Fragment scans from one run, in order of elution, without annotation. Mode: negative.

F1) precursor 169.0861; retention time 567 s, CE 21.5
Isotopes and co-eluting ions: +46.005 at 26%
169.086 38
125.096 100
125.059 7
97.064 8
71.049 7

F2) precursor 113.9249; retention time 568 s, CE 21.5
113.925 100
97.930 13
69.998 18
68.994 23

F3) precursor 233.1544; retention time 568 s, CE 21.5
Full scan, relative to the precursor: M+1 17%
233.154 100
83.049 1
69.993 2
69.989 6
53.976 1

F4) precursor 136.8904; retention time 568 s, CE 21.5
136.891 100
108.066 2
103.906 2
93.033 30
70.939 2

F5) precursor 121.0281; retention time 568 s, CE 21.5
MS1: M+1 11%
121.028 100
94.029 3
52.021 2

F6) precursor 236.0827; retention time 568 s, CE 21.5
236.083 22
178.040 100
176.024 60
174.008 30
145.929 10
130.853 9
123.945 11
112.984 10
103.919 29
91.930 30

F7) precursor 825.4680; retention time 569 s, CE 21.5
487.243 100

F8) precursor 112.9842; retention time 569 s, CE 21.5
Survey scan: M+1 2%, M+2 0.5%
112.984 9
68.994 100

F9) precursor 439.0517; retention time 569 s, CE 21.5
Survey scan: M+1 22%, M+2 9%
325.059 100
162.025 3
112.984 75
68.994 10

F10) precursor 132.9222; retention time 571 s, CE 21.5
132.922 20
116.919 4
115.919 100
100.932 9

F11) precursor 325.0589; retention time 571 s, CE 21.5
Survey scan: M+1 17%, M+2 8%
325.059 100
163.033 16
162.025 31
161.017 1

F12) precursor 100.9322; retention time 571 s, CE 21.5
100.932 100
100.925 22
100.898 1
99.924 25

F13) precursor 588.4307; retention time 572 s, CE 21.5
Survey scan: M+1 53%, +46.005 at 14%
588.432 100
315.161 3
104.867 2
81.050 4
70.901 7
70.897 14

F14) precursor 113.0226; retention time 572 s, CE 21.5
68.994 100

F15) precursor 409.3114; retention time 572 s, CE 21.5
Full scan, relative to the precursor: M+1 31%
409.423 1
409.402 1
409.311 100
409.198 1

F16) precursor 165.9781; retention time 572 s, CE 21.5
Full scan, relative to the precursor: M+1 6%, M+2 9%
165.978 100
134.006 1
57.974 1

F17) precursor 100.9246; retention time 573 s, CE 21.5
100.967 1
100.932 100
100.925 25
100.900 1
99.924 28

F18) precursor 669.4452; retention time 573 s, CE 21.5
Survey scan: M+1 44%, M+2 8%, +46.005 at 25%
163.033 100

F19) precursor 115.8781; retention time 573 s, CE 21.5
99.924 100

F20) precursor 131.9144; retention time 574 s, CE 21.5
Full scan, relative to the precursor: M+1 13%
115.919 100
100.932 6
99.924 6

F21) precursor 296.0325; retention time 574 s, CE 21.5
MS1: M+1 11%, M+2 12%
296.032 100
150.140 1

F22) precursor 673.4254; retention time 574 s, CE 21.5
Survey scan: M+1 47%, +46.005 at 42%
673.426 100
645.439 2
411.062 2
407.165 17
389.154 15
339.794 2
333.129 5
287.122 17
204.910 2
165.029 3
163.032 17
156.980 2
147.055 2
97.859 1
69.009 40
62.062 1

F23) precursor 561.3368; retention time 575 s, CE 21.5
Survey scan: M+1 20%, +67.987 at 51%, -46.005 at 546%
515.331 100
163.032 31
123.953 18
123.891 13
92.065 16

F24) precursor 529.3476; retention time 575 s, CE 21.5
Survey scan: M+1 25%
529.346 100
501.353 11
365.135 4
330.666 4
299.274 4
163.033 62
147.055 5
120.089 4
93.945 3

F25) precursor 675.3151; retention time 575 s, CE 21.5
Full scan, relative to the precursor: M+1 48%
658.593 4
613.218 3
574.263 4
479.398 5
454.555 3
274.039 4
163.032 6
158.974 100
115.920 45
112.984 4
100.932 19
66.077 3

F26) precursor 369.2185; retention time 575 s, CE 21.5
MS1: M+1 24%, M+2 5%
350.731 19
302.112 21
295.182 77
233.165 75
170.844 20
115.920 100
100.932 25
53.999 17
51.958 21

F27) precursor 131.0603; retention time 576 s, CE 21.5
131.060 100
113.925 80
99.924 18
98.938 5
87.044 10
85.064 4
70.968 10

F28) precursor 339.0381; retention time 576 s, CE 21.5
339.038 100
321.208 5
248.826 22
247.817 2
219.020 4
177.012 18
176.004 27
163.111 11

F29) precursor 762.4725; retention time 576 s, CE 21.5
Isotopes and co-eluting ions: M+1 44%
762.472 61
502.258 4
413.208 3
277.217 100
68.958 32
68.954 12

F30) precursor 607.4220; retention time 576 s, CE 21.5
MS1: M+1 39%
132.524 6
121.199 6
97.264 7
94.148 7
72.653 6
71.722 7
69.609 100
58.977 6

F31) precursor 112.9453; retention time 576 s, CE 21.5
68.994 100

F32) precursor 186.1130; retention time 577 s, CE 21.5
186.113 100
158.892 34
142.897 25
125.096 60
115.919 6
99.924 5

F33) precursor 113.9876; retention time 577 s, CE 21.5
113.988 18
97.930 47
69.998 84
68.994 100
59.049 3

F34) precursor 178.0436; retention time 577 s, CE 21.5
178.044 100
174.009 2
162.025 61
161.888 3
146.047 5
145.040 2
134.987 6
134.874 11
84.989 3
52.965 2

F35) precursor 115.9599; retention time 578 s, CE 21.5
99.924 100
69.557 21

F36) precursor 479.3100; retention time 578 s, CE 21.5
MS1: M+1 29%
479.310 100
163.033 1
119.127 1
111.986 1
98.039 1
79.925 1
74.974 1
70.912 1

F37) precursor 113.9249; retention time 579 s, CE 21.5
113.925 100
97.930 11
69.998 20
68.994 23
59.049 1

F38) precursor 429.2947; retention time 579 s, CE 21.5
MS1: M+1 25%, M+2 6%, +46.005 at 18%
429.294 100
401.300 17
367.311 1
163.033 30
162.024 2
147.055 4

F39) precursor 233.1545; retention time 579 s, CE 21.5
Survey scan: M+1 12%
233.154 100
204.150 1
188.940 1
163.034 1
83.049 1
69.993 3
69.988 4
62.087 1

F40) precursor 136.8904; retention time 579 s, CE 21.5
136.890 100
102.998 2
99.925 2
93.033 36
68.937 58
68.027 2

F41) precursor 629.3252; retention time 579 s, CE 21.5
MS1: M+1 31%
144.922 6
115.919 3
112.984 100
68.994 13

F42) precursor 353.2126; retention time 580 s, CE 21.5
353.212 100
304.986 3
101.936 3

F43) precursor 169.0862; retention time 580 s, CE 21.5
169.086 51
125.096 100
125.059 16
97.064 12
71.048 9

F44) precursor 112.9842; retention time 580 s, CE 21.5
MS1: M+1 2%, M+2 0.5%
112.984 9
68.994 100

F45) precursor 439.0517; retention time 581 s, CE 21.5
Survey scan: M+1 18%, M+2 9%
325.059 100
163.034 3
162.025 3
112.984 79
68.994 7

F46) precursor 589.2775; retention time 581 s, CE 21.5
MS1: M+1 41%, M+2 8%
163.032 3
158.974 100
115.919 38
100.932 14
69.037 9
69.033 29

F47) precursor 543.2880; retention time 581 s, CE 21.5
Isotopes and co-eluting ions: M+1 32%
515.367 3
163.033 24
112.984 100
68.994 11

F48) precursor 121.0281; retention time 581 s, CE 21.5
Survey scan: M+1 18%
121.028 100
94.028 5
90.837 3
69.552 49

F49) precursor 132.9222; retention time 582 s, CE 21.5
132.922 18
116.920 4
115.919 100
100.932 9

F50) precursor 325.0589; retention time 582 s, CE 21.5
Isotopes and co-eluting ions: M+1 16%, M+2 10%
325.059 100
163.032 16
162.025 30
161.017 1

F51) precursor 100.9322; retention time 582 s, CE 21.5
100.932 100
69.081 1
69.077 6

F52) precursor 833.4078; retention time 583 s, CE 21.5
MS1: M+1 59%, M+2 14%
163.033 4
158.974 100
115.919 46
100.932 14

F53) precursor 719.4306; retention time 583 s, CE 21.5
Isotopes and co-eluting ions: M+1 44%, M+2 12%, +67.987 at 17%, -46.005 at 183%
673.425 100
389.152 4
314.746 3
287.122 3
219.165 6
219.147 4
163.032 10

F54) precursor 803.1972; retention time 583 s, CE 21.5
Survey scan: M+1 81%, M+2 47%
297.047 3
239.060 67
223.028 58
165.040 100
149.008 4
91.021 28

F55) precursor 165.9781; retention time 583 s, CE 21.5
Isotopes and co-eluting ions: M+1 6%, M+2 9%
165.978 100
134.005 1
57.974 1

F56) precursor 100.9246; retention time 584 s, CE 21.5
100.925 100
68.944 30

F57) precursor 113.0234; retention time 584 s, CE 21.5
69.244 3
68.994 100

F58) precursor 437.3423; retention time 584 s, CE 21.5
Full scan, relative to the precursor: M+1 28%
437.343 100
342.356 2
217.752 1
181.086 2
144.946 2
112.984 6

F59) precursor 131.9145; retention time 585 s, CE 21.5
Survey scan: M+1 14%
115.919 100
100.932 7
99.924 7

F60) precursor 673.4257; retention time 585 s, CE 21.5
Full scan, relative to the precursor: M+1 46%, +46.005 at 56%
673.426 100
645.427 2
468.366 1
407.164 15
389.154 17
361.160 3
333.127 8
305.133 2
287.122 14
283.265 3
219.060 1
163.032 31
147.055 4
113.925 1
99.925 1
80.116 1

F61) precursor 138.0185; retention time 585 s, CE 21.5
138.018 100
108.020 12
76.952 2
60.037 3
51.004 2

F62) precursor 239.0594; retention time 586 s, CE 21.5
237.003 4
223.028 100
223.006 5
195.139 41
154.062 6
101.059 4
79.066 5

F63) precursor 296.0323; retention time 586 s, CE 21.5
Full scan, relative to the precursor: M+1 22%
296.032 100
219.234 3
140.031 2
83.087 1
82.949 1
71.930 1

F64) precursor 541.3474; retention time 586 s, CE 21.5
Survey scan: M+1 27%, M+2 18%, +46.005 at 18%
541.346 100
523.337 9
513.353 12
245.076 37
163.033 96
162.025 12

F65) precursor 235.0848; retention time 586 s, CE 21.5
191.999 23
162.960 25
146.958 64
145.016 100
128.984 24
106.927 48
103.919 32
102.932 40
90.932 63

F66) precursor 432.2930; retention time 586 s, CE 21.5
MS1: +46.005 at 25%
432.296 100
404.301 14
309.377 1
223.235 1
197.095 1
166.031 5
165.028 13
164.036 2
163.032 2
147.055 2
129.832 1
62.947 1

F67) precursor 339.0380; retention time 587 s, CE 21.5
339.038 100
248.825 15
177.012 16
176.004 32
163.112 12
69.091 2

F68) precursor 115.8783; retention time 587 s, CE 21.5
99.924 100
70.623 10

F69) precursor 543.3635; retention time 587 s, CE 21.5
543.362 25
163.033 11
112.984 100
68.994 11

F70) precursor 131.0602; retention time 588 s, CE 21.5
131.060 100
113.925 82
99.924 19
98.938 5
87.044 12
85.064 4
71.009 3
70.952 10

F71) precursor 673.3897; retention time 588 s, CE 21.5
647.396 3
645.427 8
407.164 38
389.154 59
379.167 3
361.159 8
333.128 26
305.133 7
287.123 38
283.263 7
163.033 100
147.055 12
99.904 3

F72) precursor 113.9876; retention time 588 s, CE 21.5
113.988 20
97.930 60
69.998 94
68.994 100

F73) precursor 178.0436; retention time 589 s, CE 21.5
178.043 100
174.008 3
163.027 2
162.888 2
162.025 54
161.888 3
146.047 6
134.986 2
134.874 5
84.989 2

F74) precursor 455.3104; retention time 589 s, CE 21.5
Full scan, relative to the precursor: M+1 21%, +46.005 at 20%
455.310 100
427.316 18
163.033 35
162.025 2
147.056 3
68.997 46
58.071 2

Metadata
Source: Solanum lycopersicum
MS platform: Thermo Q Exactive Plus Orbitrap
Study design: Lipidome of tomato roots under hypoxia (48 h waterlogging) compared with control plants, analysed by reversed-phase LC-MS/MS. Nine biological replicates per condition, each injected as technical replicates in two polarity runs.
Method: C30 reversed phase, negative mode
Extract: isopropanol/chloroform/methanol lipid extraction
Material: roots
Treatment: control (no waterlogging)
Strain: Moneymaker
Project: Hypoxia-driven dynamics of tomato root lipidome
